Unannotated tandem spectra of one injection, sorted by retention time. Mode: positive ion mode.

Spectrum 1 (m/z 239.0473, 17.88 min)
mz:179.029 int:100, mz:179.025 int:64, mz:239.049 int:62, mz:137.999 int:29, mz:179.036 int:29, mz:133.086 int:22, mz:162.003 int:22, mz:180.993 int:19

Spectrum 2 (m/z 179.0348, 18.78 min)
mz:179.035 int:100, mz:179.031 int:63, mz:179.038 int:63, mz:120.979 int:37, mz:151.120 int:24, mz:59.048 int:12

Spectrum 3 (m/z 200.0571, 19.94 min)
mz:98.975 int:100, mz:140.003 int:62, mz:98.973 int:52, mz:139.998 int:38, mz:158.993 int:33, mz:158.998 int:33, mz:159.032 int:33, mz:200.060 int:33, mz:200.054 int:29, mz:140.008 int:19

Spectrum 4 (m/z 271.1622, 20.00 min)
mz:128.951 int:100, mz:135.115 int:100, mz:215.180 int:100

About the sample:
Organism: Homo sapiens
Study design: Plasma lipidomics of women with cervical intraepithelial neoplasia grades 1 and 2/3, cervical cancer, and healthy controls. The study asks how plasma lipids change along progression from normal to precancer to cancer.
Preparation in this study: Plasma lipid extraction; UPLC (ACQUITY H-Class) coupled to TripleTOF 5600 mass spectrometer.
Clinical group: healthy control
Material: plasma
Study: Comparable plasma lipid changes in patients with high-grade cervical intraepithelial neoplasia and patients with cervical cancer
Repository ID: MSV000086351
